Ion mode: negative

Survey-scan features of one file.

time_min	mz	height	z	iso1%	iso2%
1.05	132.869	1.1e1	-	-	-
1.05	163.060	9.1e0	-	-	-
1.06	358.027	2.4e1	-	-	-
1.06	129.022	1.1e1	-	-	-
1.07	323.023	3.5e1	-	-	-
1.07	365.768	1.9e1	-	-	-
1.07	345.918	1.1e1	-	-	-
1.07	168.889	1.4e1	-	-	-
1.08	259.021	2.8e1	-	-	-
1.08	239.902	1.1e1	-	-	-
1.08	111.006	6.1e0	-	-	-
1.09	323.889	1.4e1	-	-	-
1.09	345.810	1.1e1	-	-	-
1.10	426.001	9.1e0	-	-	-
1.11	173.010	7.1e0	-	-	-
1.12	134.869	1.7e1	-	-	-
1.12	186.857	1.4e1	-	-	-
1.13	503.167	3.6e1	-	-	-
1.13	323.032	2.5e1	-	-	-
1.13	162.895	1.0e1	-	-	-
1.14	168.886	1.7e1	-	-	-
1.14	839.004	1.1e1	-	-	-
1.14	400.746	7.1e0	-	-	-
1.15	224.889	1.6e1	-	-	-
1.15	103.917	1.0e1	-	-	-
1.15	151.883	8.4e0	-	-	-
1.15	173.010	7.1e0	-	-	-
1.16	137.008	3.5e1	-	-	-
1.17	504.172	8.1e0	-	-	-
1.19	535.032	1.6e1	-	-	-
1.19	134.866	9.0e0	-	-	-
1.20	341.106	4.4e1	-	-	-
1.21	143.000	8.1e0	-	-	-
1.24	286.812	2.0e1	-	-	-
1.24	267.969	1.0e1	-	-	-
1.24	594.880	6.1e0	-	-	-
1.25	566.054	2.9e1	-	-	-
1.25	186.858	1.3e1	-	-	-
1.26	426.013	4.4e1	-	-	-
1.26	456.956	1.3e1	-	-	-
1.26	394.971	7.9e0	-	-	-
1.27	885.012	4.4e1	-	-	-
1.27	767.059	2.4e1	-	-	-
1.27	572.911	2.4e1	-	-	-
1.27	595.920	1.5e1	-	-	-
1.27	163.055	1.0e1	-	-	-
1.27	183.011	1.0e1	-	-	-
1.27	501.971	9.1e0	-	-	-
1.27	510.922	7.1e0	-	-	-
1.28	288.804	8.1e0	-	-	-
1.29	346.050	3.3e1	-	-	-
1.29	554.934	1.1e1	-	-	-
1.30	377.047	1.7e1	-	-	-
1.30	510.899	7.8e0	-	-	-
1.31	247.851	1.8e1	-	-	-
1.31	216.940	6.1e0	-	-	-
1.31	151.890	6.1e0	-	-	-
1.32	457.960	2.8e1	-	-	-
1.32	354.076	1.3e1	-	-	-
1.33	307.078	4.0e1	-	-	-
1.34	354.050	1.0e1	-	-	-
1.34	243.961	6.1e0	-	-	-
1.34	179.050	2.2e1	-	-	-
1.34	103.920	9.0e0	-	-	-
1.34	160.887	8.8e0	-	-	-
1.35	620.005	1.4e1	-	-	-
1.35	651.101	1.2e1	-	-	-
1.35	183.022	1.1e1	-	-	-
1.39	494.909	1.4e1	-	-	-
1.40	102.947	7.1e0	-	-	-
1.40	160.895	7.2e0	-	-	-
1.41	720.968	8.1e0	-	-	-
1.42	456.949	2.0e1	-	-	-
1.43	288.067	5.5e1	-	-	-
1.43	273.091	2.6e1	-	-	-
1.43	183.012	1.1e1	-	-	-
1.44	818.954	7.4e0	-	-	-
1.44	653.120	6.9e0	-	-	-
1.45	160.005	3.5e1	-	-	-
1.45	314.996	2.9e1	-	-	-
1.45	152.895	2.1e1	-	-	-
1.45	704.037	1.9e1	-	-	-
1.45	145.012	6.1e0	-	-	-
1.45	308.073	4.6e1	-	-	-
1.45	179.048	4.0e1	-	-	-
1.45	360.990	3.5e1	-	-	-
1.45	135.053	1.4e1	-	-	-
1.45	363.001	9.1e0	-	-	-
1.46	376.039	5.9e1	-	-	-
1.47	128.034	6.8e1	-	-	-
1.47	651.106	4.9e1	-	-	-
1.47	668.066	2.5e1	-	-	-
1.47	356.997	2.0e1	-	-	-
1.47	653.100	1.1e1	-	-	-
1.47	767.021	9.1e0	-	-	-
1.48	210.087	5.6e1	1	18	-
1.48	404.043	2.6e1	-	-	-
1.48	230.955	2.6e1	-	-	-
1.48	803.000	1.4e1	-	-	-
1.48	146.044	1.3e1	-	-	-
1.48	166.100	1.1e1	-	-	-
1.49	358.008	3.3e1	-	-	-
1.49	457.964	3.3e1	-	-	-
1.49	354.060	2.9e1	-	-	-
1.49	669.083	2.2e1	-	-	-
1.49	346.031	2.1e1	-	-	-
1.49	721.016	1.3e1	-	-	-
1.50	323.018	6.8e0	-	-	-
1.51	143.043	4.6e1	-	-	-
1.51	111.009	1.3e1	-	-	-
1.51	458.919	7.7e0	-	-	-
1.51	162.986	5.8e0	-	-	-
1.52	969.199	2.6e1	-	-	-
1.52	716.017	1.6e1	-	-	-
1.52	191.016	1.1e1	-	-	-
1.53	162.895	8.1e0	-	-	-
1.54	542.066	2.3e1	-	-	-
1.54	638.023	1.8e1	-	-	-
1.55	137.008	4.7e1	-	-	-
1.55	116.928	2.3e1	-	-	-
1.55	160.895	1.1e1	-	-	-
1.56	111.006	1.7e1	-	-	-
1.56	152.898	2.5e1	-	-	-
1.56	122.894	6.1e0	-	-	-
1.58	133.047	1.3e1	-	-	-
1.59	418.003	9.4e0	-	-	-
1.61	372.043	1.3e1	-	-	-
1.61	341.113	1.7e1	-	-	-
1.61	183.013	1.7e1	-	-	-
1.61	162.897	9.1e0	-	-	-
1.66	116.929	1.9e1	-	-	-
1.67	359.993	1.1e1	-	-	-
1.68	540.059	1.3e1	-	-	-
1.68	160.899	1.1e1	-	-	-
1.69	128.034	5.7e1	-	-	-
1.69	162.893	1.2e1	-	-	-
1.70	913.261	1.3e1	-	-	-
1.70	417.995	1.0e1	-	-	-
1.70	159.899	8.1e0	-	-	-
1.70	117.930	6.1e0	-	-	-
1.71	620.031	1.2e1	-	-	-
1.72	422.028	2.8e1	-	-	-
1.72	306.077	1.3e1	-	-	-
1.78	188.055	1.6e1	-	-	-
1.78	631.172	2.9e1	-	-	-
1.78	508.081	6.1e0	-	-	-
1.79	152.900	1.6e1	-	-	-
1.79	102.056	7.1e0	-	-	-
1.83	272.088	1.2e1	-	-	-
1.85	357.970	3.2e1	-	-	-
1.85	352.013	2.4e1	-	-	-
1.85	134.864	1.1e1	-	-	-
1.85	333.944	8.1e0	-	-	-
1.86	137.011	3.7e1	-	-	-
1.88	651.081	1.4e1	-	-	-
1.88	159.888	7.3e0	-	-	-
1.89	306.078	6.1e1	-	-	-
1.89	666.057	5.4e1	-	-	-
1.89	667.060	4.7e1	1	43	-
1.89	344.043	4.5e1	-	-	-
1.89	635.096	3.5e1	-	-	-
1.89	673.067	2.2e1	-	-	-
1.89	338.048	1.5e1	-	-	-
1.89	117.014	1.4e1	-	-	-
1.89	183.013	1.3e1	-	-	-
1.89	709.114	5.6e1	1	39	-
1.89	137.007	3.9e1	-	-	-
1.89	180.067	3.8e1	-	-	-
1.89	358.987	3.7e1	-	-	-
1.89	711.082	1.7e1	-	-	-
1.89	763.017	1.6e1	-	-	-
1.89	566.060	9.3e0	-	-	-
1.89	163.036	7.1e0	-	-	-
1.90	614.137	4.3e1	-	-	-
1.90	1339.408	2.1e1	-	-	-
1.90	702.009	1.7e1	-	-	-
1.90	663.073	1.1e1	-	-	-
1.90	706.071	1.0e1	-	-	-
1.90	773.217	6.1e0	-	-	-
1.94	911.241	1.8e1	-	-	-
1.95	911.262	2.0e1	-	-	-
1.96	340.104	2.4e1	-	-	-
1.97	178.053	3.3e1	-	-	-
1.97	130.085	2.3e1	-	-	-
1.97	217.858	7.1e0	-	-	-
1.98	260.023	1.8e1	-	-	-
1.99	179.047	1.3e1	-	-	-
1.99	152.900	1.2e1	-	-	-
1.99	103.918	1.0e1	-	-	-
1.99	816.133	7.1e0	-	-	-
2.00	102.949	1.7e1	-	-	-
2.00	700.118	1.9e1	-	-	-
2.00	376.033	1.2e1	-	-	-
2.01	452.049	4.0e1	-	-	-
2.01	648.217	3.5e1	-	-	-
2.01	116.927	2.4e1	-	-	-
2.01	548.955	8.1e0	-	-	-
2.01	1160.377	6.1e0	-	-	-
2.02	565.046	1.7e1	-	-	-
2.02	306.082	1.7e1	-	-	-
